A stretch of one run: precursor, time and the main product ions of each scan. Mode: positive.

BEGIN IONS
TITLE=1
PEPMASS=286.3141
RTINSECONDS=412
95.0922 102
109.0239 100
110.0113 85
119.0864 87
128.0719 96
131.0828 113
150.0927 90
156.1037 87
157.0985 122
158.1120 90
179.0759 94
185.1350 90
217.0363 105
220.0403 102
227.1321 89
231.0695 111
252.9559 94
284.3291 999
END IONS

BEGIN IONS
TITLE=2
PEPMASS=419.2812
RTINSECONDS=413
109.0969 87
134.0389 72
146.9793 87
171.0619 127
187.0818 74
204.0706 93
219.0996 76
233.1123 79
234.1262 72
293.1279 77
293.1534 88
303.0534 79
321.1449 79
331.1631 88
337.1371 82
359.2075 84
417.2451 129
419.2766 999
END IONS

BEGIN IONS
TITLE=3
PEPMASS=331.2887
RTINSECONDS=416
91.0542 513
91.0812 243
107.0856 243
117.0719 437
119.0884 243
134.1059 270
143.0716 297
171.1073 248
202.0402 259
215.1728 254
231.1001 281
237.9365 319
240.2693 999
241.2750 394
255.0948 248
270.1771 265
285.1633 302
310.1317 248
END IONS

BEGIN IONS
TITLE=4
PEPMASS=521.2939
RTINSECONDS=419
123.0410 129
137.1515 131
151.0771 131
157.1027 131
236.1482 435
250.7785 117
270.3132 688
271.1300 999
271.3161 268
272.1342 424
273.1457 817
274.1557 178
340.2865 149
409.1828 129
437.3201 124
459.2838 230
460.2863 264
506.3863 239
END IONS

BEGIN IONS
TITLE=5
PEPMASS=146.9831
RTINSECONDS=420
105.9517 377
116.0585 433
121.9726 444
122.0188 377
131.9628 355
133.0775 999
END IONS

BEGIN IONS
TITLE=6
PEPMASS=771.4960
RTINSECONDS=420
218.8934 839
240.1549 964
274.1465 732
293.1705 749
331.1197 803
395.1157 678
406.1821 713
409.1403 749
419.1892 713
424.2576 732
451.2893 892
567.2044 732
603.3516 749
611.9965 749
637.6467 999
655.0630 749
716.1575 696
738.1671 946
END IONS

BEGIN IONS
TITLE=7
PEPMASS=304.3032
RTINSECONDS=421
78.0450 500
98.9739 511
103.0524 535
118.9884 523
119.0839 500
124.0364 631
131.0031 523
133.0646 999
136.9324 440
157.1001 880
162.1112 595
163.0705 404
164.1117 476
176.1344 654
180.9532 392
220.0699 464
273.1391 428
278.1220 666
END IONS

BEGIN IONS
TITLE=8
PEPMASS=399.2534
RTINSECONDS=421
107.0848 810
119.0872 999
125.1361 388
134.0343 396
135.0788 370
136.0828 482
137.0974 456
150.0635 448
156.0889 362
163.1087 500
169.0799 362
199.1113 482
243.9637 413
246.1384 379
277.0973 405
286.1418 474
309.2837 379
329.1994 456
END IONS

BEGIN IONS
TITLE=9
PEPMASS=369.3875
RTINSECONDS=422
107.0855 184
109.0989 100
129.0016 114
133.1027 104
136.1208 96
151.1529 96
165.0923 102
177.0866 96
189.0451 102
205.1211 98
210.1832 96
247.9748 118
264.9095 104
277.0840 94
282.1762 100
324.3245 999
325.3278 431
361.2303 92
END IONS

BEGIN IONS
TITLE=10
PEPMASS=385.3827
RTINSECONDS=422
99.0563 136
100.0480 164
105.0848 127
113.9666 166
119.0883 139
121.1015 139
139.0764 130
141.0503 133
173.1308 133
212.1296 160
239.1043 170
266.1160 136
283.1466 145
324.3237 999
325.3218 472
326.3350 133
349.1077 139
374.9382 136
END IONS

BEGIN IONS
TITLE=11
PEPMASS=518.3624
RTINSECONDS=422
104.1077 316
135.1125 200
146.9830 304
243.1375 216
247.1324 225
253.1510 196
265.2662 204
266.2621 196
269.1473 221
270.3137 491
277.1735 200
291.1521 204
301.1498 216
459.2768 999
460.2954 329
461.2503 316
515.3073 408
518.3604 475
END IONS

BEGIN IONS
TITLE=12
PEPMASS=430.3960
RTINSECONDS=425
107.0857 83
112.0774 86
112.9916 95
125.0963 107
133.0616 130
164.1477 74
252.0190 78
294.8775 78
299.0998 76
311.2953 999
312.2947 226
316.1900 78
316.9903 76
319.1521 78
332.1389 78
371.1591 81
372.3036 88
375.2588 80
END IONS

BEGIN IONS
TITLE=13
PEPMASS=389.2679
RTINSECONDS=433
105.0338 835
115.0550 671
124.0741 761
136.9627 656
148.1116 701
149.1044 671
158.0920 701
167.1059 731
176.1067 745
269.0886 745
277.1503 865
279.1586 761
297.9438 820
319.2048 731
329.1453 686
331.2719 805
349.9524 716
387.2221 999
END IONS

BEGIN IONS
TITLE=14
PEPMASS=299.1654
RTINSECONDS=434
103.0588 545
106.0360 533
108.0850 500
121.1004 522
134.9442 636
143.0862 999
154.0669 568
157.8424 500
171.0322 500
171.1129 556
177.0555 556
183.1156 658
185.1303 500
194.9048 488
206.9674 500
207.0619 500
224.1552 579
247.1019 488
END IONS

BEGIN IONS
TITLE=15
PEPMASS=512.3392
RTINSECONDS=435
98.9847 999
104.1081 476
107.0529 315
111.1146 529
116.0781 285
150.9479 357
166.0891 303
205.2301 327
216.9843 404
221.1231 297
235.1332 505
291.1677 309
343.2062 351
395.2120 309
417.0257 321
447.2969 392
479.1792 410
510.5625 874
END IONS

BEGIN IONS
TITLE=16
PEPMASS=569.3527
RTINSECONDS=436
137.1237 33
162.1115 33
181.0506 58
181.1089 38
255.0741 33
291.1842 31
291.2365 50
293.1725 999
294.1738 194
295.1404 30
297.2431 76
299.1618 403
300.1640 175
301.1658 43
321.2462 31
345.1442 31
522.2123 38
567.3808 55
END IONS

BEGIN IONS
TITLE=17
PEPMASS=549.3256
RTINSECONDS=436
99.1207 75
104.1101 73
184.0744 363
263.1292 73
273.1453 560
274.1504 118
275.1538 105
277.1098 80
277.1777 106
293.1748 68
299.1600 999
299.2409 78
300.1652 136
301.1824 84
303.1198 71
313.1360 70
547.3191 81
547.3587 99
END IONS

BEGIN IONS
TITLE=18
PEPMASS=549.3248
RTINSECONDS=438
99.0414 119
184.0695 304
234.1083 78
271.1333 123
273.1465 568
273.1986 70
274.1515 114
284.3304 78
297.2437 145
299.1614 999
300.1638 273
302.2175 135
344.1131 68
359.0475 67
412.7478 70
445.2371 74
546.3085 122
547.3509 118
END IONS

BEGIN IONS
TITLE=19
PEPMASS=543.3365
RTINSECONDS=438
120.0373 93
133.0868 139
181.0499 152
184.0887 104
195.1018 102
212.1212 99
263.1311 133
273.1454 270
274.1486 126
284.3572 100
293.1715 999
294.1754 194
294.2488 93
295.1953 90
299.1634 199
309.1705 144
357.7062 93
541.3344 119
END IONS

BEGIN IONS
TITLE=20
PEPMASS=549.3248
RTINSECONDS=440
104.1047 70
184.0732 187
268.1008 52
271.1140 71
273.1454 879
274.1507 81
291.1539 77
293.1270 49
297.2377 67
299.0724 50
299.1625 999
300.1667 280
301.1447 71
302.2125 141
319.2269 54
348.2537 52
489.2599 53
547.3433 59
END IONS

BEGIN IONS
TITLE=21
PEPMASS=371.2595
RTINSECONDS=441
95.0866 563
109.0991 489
110.0700 489
118.0440 553
123.1156 478
137.1121 457
144.0854 489
149.1339 553
161.0465 510
181.0581 468
184.0322 478
189.0037 542
211.1254 489
242.0747 457
319.2130 468
327.2026 521
345.0150 478
369.2990 999
END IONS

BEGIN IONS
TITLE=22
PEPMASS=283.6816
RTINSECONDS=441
113.1017 789
125.1342 824
130.9488 719
133.0961 841
137.0935 771
137.1331 771
145.1025 981
149.0343 806
151.1410 876
179.1137 841
183.0373 824
189.9215 719
223.1514 719
229.9551 859
237.0871 824
238.0842 754
241.0137 999
273.1003 754
END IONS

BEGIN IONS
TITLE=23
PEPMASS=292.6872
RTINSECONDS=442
91.0489 583
104.1114 738
121.0206 654
131.0845 666
136.9300 642
138.1000 571
153.0924 547
154.9375 844
155.0143 559
166.9698 666
175.0481 654
184.0690 785
185.0731 630
240.0264 999
254.0325 606
260.0570 559
272.0476 606
291.1265 714
END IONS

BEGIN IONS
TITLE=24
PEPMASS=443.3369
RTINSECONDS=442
121.1060 122
142.0143 136
153.1244 130
156.8335 125
165.0874 122
179.1082 127
180.9669 122
265.1659 145
281.1278 133
293.2426 125
304.0804 130
332.2657 133
350.0348 127
357.2472 139
377.1117 148
383.2081 142
387.2345 127
443.3373 999
END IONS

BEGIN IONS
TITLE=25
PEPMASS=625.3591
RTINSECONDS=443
142.8978 42
193.0471 44
197.0721 42
227.1294 41
252.8726 49
273.1426 42
297.2478 77
299.1623 108
341.2649 41
347.1809 43
349.1761 999
350.1802 190
351.2308 52
362.1238 42
424.7542 45
479.3305 49
570.4993 42
623.4180 85
END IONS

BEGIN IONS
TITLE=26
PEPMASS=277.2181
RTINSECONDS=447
99.0276 670
116.0585 644
121.0688 657
121.1054 710
125.0050 539
130.0801 749
135.9400 552
136.9323 999
163.0251 539
166.9570 539
169.1009 565
171.0294 539
179.9456 618
179.9750 683
188.1563 683
190.1271 565
218.9439 539
245.1197 618
END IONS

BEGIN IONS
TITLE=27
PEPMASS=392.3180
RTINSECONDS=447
96.0419 531
96.0907 500
107.0439 552
123.0788 947
223.1043 520
230.9339 468
239.0063 479
246.0796 500
262.1802 687
276.1923 999
279.1459 468
292.1293 531
292.8680 520
321.1714 531
345.2701 583
357.1459 489
390.2554 999
390.3022 603
END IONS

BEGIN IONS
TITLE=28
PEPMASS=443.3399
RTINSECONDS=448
97.0648 699
111.0809 799
149.1346 799
159.9371 799
162.1395 733
181.0822 849
181.1733 783
268.0910 716
293.1405 816
301.1757 866
312.3010 799
330.7693 999
355.2210 816
385.1980 799
390.2418 783
401.4161 883
402.0129 766
404.2008 733
END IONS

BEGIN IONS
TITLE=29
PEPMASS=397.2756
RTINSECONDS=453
47.9814 541
95.0846 560
98.9846 999
109.0998 840
121.0600 448
139.0156 448
149.0609 411
155.0044 644
160.9605 551
169.9898 420
183.1179 439
203.1139 420
207.0922 570
213.1544 411
243.1564 439
286.3039 570
289.2075 514
296.3078 411
END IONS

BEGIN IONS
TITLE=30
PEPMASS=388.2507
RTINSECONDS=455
103.0062 624
105.0034 612
111.0431 899
133.0640 612
148.1124 562
156.9383 575
167.1140 599
194.1147 999
225.0969 575
239.1140 587
251.1667 662
276.1194 961
276.2041 587
294.3208 649
302.0917 687
341.1740 624
349.1010 562
388.2487 724
END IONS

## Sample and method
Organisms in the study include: Acropora, Porites
Acquired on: maXis
Study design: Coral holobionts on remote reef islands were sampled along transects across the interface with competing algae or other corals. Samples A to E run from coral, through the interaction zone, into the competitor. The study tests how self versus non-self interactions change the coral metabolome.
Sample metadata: setting: Malden island; material: coral or algae tissue disc; extract: 70% methanol; transect sample: C; method: maXis qTOF positive mode
Dataset: Southern Line Islands Coral Interactions metabolome
Repository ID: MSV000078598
